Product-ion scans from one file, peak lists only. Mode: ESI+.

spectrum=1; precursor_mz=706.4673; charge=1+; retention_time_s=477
# m/e  I(rel)
101.0597  428
101.0613  462
103.0761  517
103.0777  376
117.0398  501
129.0939  621
133.0870  999
133.0888  694
191.1271  425
528.0914  394

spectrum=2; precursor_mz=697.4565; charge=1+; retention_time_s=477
# m/e  I(rel)
101.0597  296
101.0613  552
102.0678  552
102.0694  455
109.0764  606
129.0921  394
133.0870  999
133.0888  854
133.0906  442
323.8887  329

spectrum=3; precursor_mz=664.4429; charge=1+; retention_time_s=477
# m/e  I(rel)
99.0821  433
103.0777  804
109.0781  457
131.0910  439
133.0851  426
133.0870  999
133.0888  818
177.1147  527
235.1661  389
308.2137  400

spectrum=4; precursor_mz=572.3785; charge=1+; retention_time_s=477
# m/e  I(rel)
101.0613  682
124.0820  472
133.0870  999
133.0888  456
175.1203  500
177.1147  591
290.1807  363
307.1687  393
473.3242  284
504.0621  279

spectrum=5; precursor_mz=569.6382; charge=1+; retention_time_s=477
# m/e  I(rel)
101.0613  558
102.0694  564
133.0870  904
133.0888  999
177.1168  564
191.1293  527
246.9196  441
278.6919  426
299.1894  506
355.4241  450

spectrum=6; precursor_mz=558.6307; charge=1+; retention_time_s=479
# m/e  I(rel)
101.0613  741
103.0777  979
109.0781  701
124.0802  406
133.0870  999
147.1034  413
177.1189  396
220.1539  417
371.2187  508
372.9226  400

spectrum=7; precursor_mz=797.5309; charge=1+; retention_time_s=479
# m/e  I(rel)
102.0694  420
103.0761  275
109.0781  327
129.0903  165
133.0870  999
133.0888  326
147.1034  174
173.1185  189
329.2259  205
363.7425  180

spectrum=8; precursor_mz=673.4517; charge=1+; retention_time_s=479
# m/e  I(rel)
109.0764  243
124.0820  335
133.0870  999
147.1053  213
248.1653  250
298.2144  231
402.2803  298
407.0837  211
420.9610  206
438.8035  316

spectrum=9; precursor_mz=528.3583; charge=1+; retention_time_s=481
# m/e  I(rel)
101.0660  417
116.0860  413
117.0552  427
133.0888  999
133.0906  844
177.1147  422
285.6973  417
291.1884  431
316.2049  506
337.2336  399

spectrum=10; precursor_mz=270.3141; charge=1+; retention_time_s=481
# m/e  I(rel)
114.1329  38
186.2238  31
186.2281  23
270.3165  999

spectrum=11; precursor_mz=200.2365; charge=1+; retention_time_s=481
# m/e  I(rel)
116.1439  99
117.1475  141
200.2363  386
200.2385  999

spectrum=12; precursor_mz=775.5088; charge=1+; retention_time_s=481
# m/e  I(rel)
101.0613  251
102.0694  248
103.0761  448
103.0777  269
109.0764  201
109.0781  204
116.0843  240
133.0870  999
133.0888  844
773.8611  339

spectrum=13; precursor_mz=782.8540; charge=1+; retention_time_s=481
# m/e  I(rel)
101.0597  624
103.0777  579
133.0870  714
133.0888  999
133.0906  415
147.1034  500
147.1053  748
411.2840  381
455.2917  395
602.0658  514

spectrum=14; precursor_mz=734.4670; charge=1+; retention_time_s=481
# m/e  I(rel)
99.0821  295
101.0613  346
102.0694  190
103.0761  281
133.0851  232
133.0870  691
133.0888  999
177.1168  285
453.8092  184
732.7307  254

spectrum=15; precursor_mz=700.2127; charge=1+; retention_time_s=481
# m/e  I(rel)
101.0597  390
102.0678  424
103.0777  526
109.0764  523
124.0820  479
133.0870  999
133.0888  455
133.0906  430
147.1034  403
177.1147  323

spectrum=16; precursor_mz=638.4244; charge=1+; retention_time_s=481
# m/e  I(rel)
101.0629  305
102.0678  426
103.0761  302
109.0764  482
124.0820  305
133.0851  417
133.0870  878
133.0888  999
177.1147  320
191.1293  266

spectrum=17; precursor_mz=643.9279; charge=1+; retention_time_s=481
# m/e  I(rel)
101.0613  394
102.0678  244
102.0694  455
103.0777  318
109.0781  300
129.0921  416
133.0870  772
133.0888  999
133.0906  193
177.1147  294

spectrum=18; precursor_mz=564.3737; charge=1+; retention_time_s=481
# m/e  I(rel)
101.0597  531
101.0613  584
101.0629  519
102.0694  712
103.0777  999
109.0764  644
109.0781  776
129.0921  570
133.0870  551
133.0906  459

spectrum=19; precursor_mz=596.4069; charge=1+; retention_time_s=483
# m/e  I(rel)
101.0613  639
102.0678  999
103.0777  901
129.0921  658
328.2288  681
352.9022  710
365.9913  710
398.0192  658
419.8043  644
466.7258  812

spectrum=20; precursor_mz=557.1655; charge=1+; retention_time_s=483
# m/e  I(rel)
131.0892  431
140.0954  382
162.1069  382
168.1090  507
177.1147  999
273.8615  371
286.1943  371
322.2385  420
376.7470  394
523.3015  394

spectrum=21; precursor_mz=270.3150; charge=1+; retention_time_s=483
# m/e  I(rel)
100.1151  50
240.2337  80
270.3165  999

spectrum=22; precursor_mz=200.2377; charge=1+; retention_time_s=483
# m/e  I(rel)
114.1346  60
116.1405  155
116.1473  91
200.2385  999
200.2407  637

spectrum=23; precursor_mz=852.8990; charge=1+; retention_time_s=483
# m/e  I(rel)
101.0613  309
102.0694  250
103.0761  203
103.0777  250
129.0921  220
129.0939  219
133.0870  752
133.0888  999
133.0906  199
138.1012  207

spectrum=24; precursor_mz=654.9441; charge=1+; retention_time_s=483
# m/e  I(rel)
103.0745  349
103.0777  561
109.0748  301
109.0781  246
129.0921  384
133.0870  999
133.0888  258
314.8884  251
330.2245  297
650.4495  290

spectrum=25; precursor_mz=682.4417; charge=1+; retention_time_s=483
# m/e  I(rel)
109.0764  672
109.0781  999
116.0843  456
133.0888  518
278.6919  435
321.8528  498
342.7026  742
426.2755  667
496.0371  501
537.1139  444

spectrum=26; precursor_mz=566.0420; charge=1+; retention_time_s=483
# m/e  I(rel)
101.0629  637
103.0777  460
116.0843  408
129.0939  464
133.0851  554
133.0888  999
194.1209  571
197.1312  433
288.1760  851
453.2775  476

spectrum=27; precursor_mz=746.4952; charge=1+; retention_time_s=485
# m/e  I(rel)
102.0694  378
103.0761  687
109.0797  312
129.0939  215
133.0870  379
133.0888  999
177.1147  368
379.2602  298
544.1207  212
741.7542  251

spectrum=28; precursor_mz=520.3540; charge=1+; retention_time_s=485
# m/e  I(rel)
101.0613  367
102.0678  375
133.0888  999
189.1008  396
216.1371  405
225.1527  449
231.1413  364
244.8135  372
346.8928  500
436.9418  399

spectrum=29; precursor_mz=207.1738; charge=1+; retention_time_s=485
# m/e  I(rel)
95.0884  315
114.9210  999
116.0639  268
135.1182  382
145.1016  537
147.1206  309
163.1488  355
178.0834  241
179.1098  644
207.1760  235

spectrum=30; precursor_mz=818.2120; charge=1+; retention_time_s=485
# m/e  I(rel)
101.0597  333
101.0613  421
103.0761  416
103.0777  678
129.0921  430
133.0851  472
133.0888  999
133.0906  379
286.1863  333
367.9196  336

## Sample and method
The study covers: Penicillium atramentosum, Vibrio cholerae O1 biovar El Tor
MS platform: timsTOF fleX
Study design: Raw timsTOF fleX data were converted to open formats (mzML, imzML) with the TIMSCONVERT workflow to preserve ion mobility data. Samples include extracts from Penicillium atramentosum and Vibrio cholerae, alongside a methanol solvent control.
Preparation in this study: LC-TIMS-MS/MS and MALDI-TIMS-qTOF imaging on a timsTOF fleX; samples at 1 mg/mL in methanol.
Method: timsTOF fleX
Dataset: TIMSCONVERT Raw Data LC-TIMS-MS/MS MALDI-TIMS-qTOF-DD MAALDI-TIMS-qTOF-IMS
Keywords: timsconvert, penicillium, vibrio cholerae
